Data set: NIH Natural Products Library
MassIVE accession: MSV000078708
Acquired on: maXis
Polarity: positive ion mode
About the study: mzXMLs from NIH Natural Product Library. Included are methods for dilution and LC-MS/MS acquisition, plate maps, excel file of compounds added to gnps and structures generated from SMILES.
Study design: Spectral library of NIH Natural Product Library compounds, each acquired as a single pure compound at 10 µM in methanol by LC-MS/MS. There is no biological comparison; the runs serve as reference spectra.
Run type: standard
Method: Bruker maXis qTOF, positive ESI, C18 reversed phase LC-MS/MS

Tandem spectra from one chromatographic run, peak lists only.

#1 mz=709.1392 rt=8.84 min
strong (>30%): 706.4722 185.1340 158.9563 705.5243 707.4794 128.0025 586.3499 122.1005 705.4825 265.9629 705.3691 655.0177 367.2814 370.0175 372.3450 405.1192 226.9515 521.1744 706.9717 707.5203 631.4410 659.6356

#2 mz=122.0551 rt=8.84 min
strong (>30%): 106.0668 107.0725 106.0220
medium (5-30%): 105.0549 107.0100

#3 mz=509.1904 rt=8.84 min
strong (>30%): 371.1651 507.3255 303.0518 218.9179 507.2786 213.0564 338.7296 114.0395 262.2756 506.3391 184.8931 372.1662 369.2101 427.3401 470.3303 474.3373 129.9872 257.1566 506.3869 346.7064 420.1582 444.3123

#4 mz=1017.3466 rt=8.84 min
strong (>30%): 1015.7377 349.1349 1014.7097 1013.6964 303.1169 717.4191
medium (5-30%): 342.1716 845.5414 322.1448 750.8237 129.9894 331.1157 842.6708 662.3732 782.5433 934.5765 147.0458 1014.0346 173.0647 360.1797 182.0463 267.1067

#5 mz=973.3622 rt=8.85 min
strong (>30%): 430.9149 970.7210 802.5461 970.6635 913.6938 333.1092 305.0945 158.9629 971.6675 915.6836 307.1226 306.1137 327.9018 971.7193 296.2511 418.1845 309.1368 361.2153 353.0312 226.9481 351.1197 497.0875

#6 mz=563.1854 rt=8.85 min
strong (>30%): 561.3981 226.9488 158.9652 104.1410 561.2883 125.0942 358.1579 447.0770 260.9461
medium (5-30%): 560.5200 130.1620 221.2504 327.9306 559.3763 386.1738 283.2963 344.2500 386.2285 561.5160 281.2800 429.2802 184.8796

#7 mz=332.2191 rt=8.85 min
strong (>30%): 240.2681
medium (5-30%): 260.1237 240.2971 250.1266 162.0602 272.0967 330.3390 303.1697 302.1413 317.1897 241.2668 213.1435 332.2191 237.1482 301.1769 240.8744 288.1556 198.7617

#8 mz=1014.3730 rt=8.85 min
strong (>30%): 1012.7042 406.1887 350.1434 331.1145 367.1377 226.9489 349.1239 219.0975 257.1263 303.1163 321.1400 286.1845 314.1867 297.1321 957.6418 216.1030 903.6180 287.1281 369.0992 791.4830 902.5988 1011.7227

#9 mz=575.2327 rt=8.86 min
strong (>30%): 463.3055 464.3072 573.3779 371.1646 351.1923 573.4233 351.1727
medium (5-30%): 353.6761 352.1925 287.1595 300.9847 530.2943 468.2039 123.0397 314.2451 465.2973 222.1077 531.4407 437.2149 573.5228 150.9308 351.1783

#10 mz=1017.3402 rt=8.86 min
strong (>30%): 1015.7318 349.1307 1014.7159 331.1210 257.1220 226.9514 303.1245 842.5679 367.1385
medium (5-30%): 515.3291 903.6271 313.1111 388.1684 267.1137 954.7026 314.1769 322.1442 350.1277 1012.7588 957.6629 321.1377 792.4814

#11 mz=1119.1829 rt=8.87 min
strong (>30%): 471.1050 473.1031 172.1151 472.1082
medium (5-30%): 475.1010 116.0532 474.1103 1116.8174 286.0315 226.9509 174.1169 107.9699 1059.3417 535.3109 349.0389 377.0040 425.1271 561.3707
weak (<5%): 446.1955 515.8650 560.1783 268.0240

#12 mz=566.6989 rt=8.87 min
strong (>30%): 226.9482 158.9628 563.3810 564.3708
medium (5-30%): 226.8789 373.1688 162.0456 197.9664 382.0445 563.4333 137.8967 470.9944 133.0507 281.2911 327.2331 564.5441 467.3000 251.0851 297.1470 410.6960 433.2331 184.8857

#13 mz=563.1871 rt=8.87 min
strong (>30%): 561.3969 158.9615 470.5453 226.9478 234.1611 357.1495 323.1316 520.8585 281.2903 431.3544 213.0165 214.1771 560.4307 209.2685 414.1437 475.2889 341.1087 559.9099 560.5741 264.2691 267.2606 346.2595

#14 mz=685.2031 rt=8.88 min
strong (>30%): 683.4209 149.0391 147.1152 453.1500 355.0706 230.9346 112.9351 226.9493 166.0551 552.3543 285.7915 286.0270 681.5978 148.1196 271.0052 311.2795 181.0787 327.0627 447.2422 633.5948 381.0254 474.2648

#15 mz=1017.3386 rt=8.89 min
strong (>30%): 349.1293 1015.7355 367.1323 1014.7236 303.1227 331.1172 1013.7103 287.1252 226.9497 314.1784 388.1723 902.5917 257.1106 356.1916
medium (5-30%): 476.2390 955.7209 843.5657 119.0479 898.6198 200.9541 229.1281 359.1727

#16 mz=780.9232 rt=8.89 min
strong (>30%): 777.5683 226.9476 355.0843 764.1361 122.1162 563.1868 129.9885 319.1430 400.6778 116.1043 359.0218 400.2039 505.3273 439.1426 518.2039 711.3566 243.9417 390.2687 778.5241 270.9725 281.0504 295.9367

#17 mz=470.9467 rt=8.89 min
strong (>30%): 172.1127 469.3893 184.8854 116.0485 173.1113 117.1123
medium (5-30%): 252.8729 377.1581 129.9852 469.3256 199.2002 210.0521 133.9842 217.1023 414.2444 132.9884 286.1146 302.1317 380.3691 233.9294 287.7159 451.3216

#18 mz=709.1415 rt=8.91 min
strong (>30%): 122.0954 243.9497 705.5163 371.1646 693.3409 226.9488 587.4244 265.9627 158.9716 123.0965 532.8657 677.4500 686.1181 694.3419 106.9461 161.1087 707.4857 601.1841 304.9670 325.1681 556.8641 706.7672

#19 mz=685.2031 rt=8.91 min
strong (>30%): 682.4200 311.2934 619.5389 683.4341 381.1383 621.4128 681.4114 382.1436 240.9668 681.4654 349.2156 432.0800 325.0676 147.1152 148.1191 312.3482 226.8507 459.1588 117.0924 298.9184 335.2145 345.1475

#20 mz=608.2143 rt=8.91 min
strong (>30%): 335.0625 565.2685 317.0508 606.4231 564.2843 606.3931 226.9466 563.2886 566.2691 129.9843 605.4199 387.0224 524.2151 576.9078
medium (5-30%): 203.1004 228.7853 284.2750 301.0263 605.3295 599.1266 333.0736 260.9940

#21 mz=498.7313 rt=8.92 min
strong (>30%): 158.9655 226.9497 127.0359 207.1079 172.0005 203.0777 495.2750 184.8929 200.0036 424.2881
medium (5-30%): 243.1125 236.0520 433.9229 319.1454 174.0608 316.1339 496.8295 495.3312 161.1289
weak (<5%): 468.1950

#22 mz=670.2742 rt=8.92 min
strong (>30%): 283.2608 558.3653 446.2444 226.9531 312.2935 284.2663 311.2944 668.5253 218.9205 384.2046 667.9313 667.4350 174.9389 342.0191 227.9431 667.5607 661.5479 313.2910
medium (5-30%): 518.1476 129.9855 447.2513 312.8232

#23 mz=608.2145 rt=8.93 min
strong (>30%): 335.0678 317.0566 301.0230 565.2642 605.4205 333.0667 200.9533 129.9876 283.2539 316.0534
medium (5-30%): 279.0012 606.3776 566.2661 315.0575 164.1519 525.3489 220.1090 237.1082 336.0659 233.0558 170.0952 176.1203

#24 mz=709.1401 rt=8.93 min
strong (>30%): 122.0949 693.3386 695.4020 418.2508 371.1526 158.9647 707.4385 373.1516 706.4780 569.1946 100.9206 707.4955 123.0892 189.1607 696.3469 322.1641 124.0900 458.2725 487.1707 521.2260 541.3762 706.4966

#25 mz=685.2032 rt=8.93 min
strong (>30%): 683.4279 158.9637 269.0037 682.4276 325.0670 683.3790 270.0191 381.1357 383.1314 681.4177 356.0852 478.3114 327.0741 359.0210 446.3237 545.4078 607.0399 147.1144 194.9778 225.0349 297.2744 372.1911

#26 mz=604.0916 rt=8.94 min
strong (>30%): 315.0559 563.2662 333.0638 565.2675 335.0728 601.4651 564.2722 219.0932 237.0958 129.9928
medium (5-30%): 317.0493 253.0760 301.0239 545.5426 505.1905 318.0381 573.8480 251.0587 289.0956 244.9968 332.2515 534.3141

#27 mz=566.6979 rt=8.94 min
strong (>30%): 226.9510 158.9644 564.3776 563.3722
medium (5-30%): 283.2928 176.1177 287.0570 259.2255 298.9185 463.8365 380.3213 565.1232 458.9629 197.0788 563.6432 355.1657 241.2110 483.1377 298.2754 315.0450 531.2042 371.1589

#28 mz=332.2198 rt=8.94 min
strong (>30%): 240.2691 200.1473 209.8322 172.1128 119.0844 120.0921 330.3423 301.1714 316.1871 332.2152 234.8519
medium (5-30%): 302.1549 240.7568 275.1483 213.1521 243.2678

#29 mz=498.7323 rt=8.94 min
strong (>30%): 158.9661 226.9506 496.8241 129.9894 209.1092 496.2887
medium (5-30%): 156.9501 206.1982 286.0396 291.1143 172.1128 461.3452 292.1238 295.0736 371.1743 466.1799 374.2751 457.3271 229.0022 459.3418 111.1231 226.8748

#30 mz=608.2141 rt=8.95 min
strong (>30%): 317.0446 565.2697 336.0649 333.0645 335.0625 316.0490 265.9637 606.4299 605.4188 334.0726 283.2601 315.0511 566.2799 524.2365 299.0275 282.2780 397.2171 522.2195 573.8181
medium (5-30%): 107.0900 197.8783 211.0010
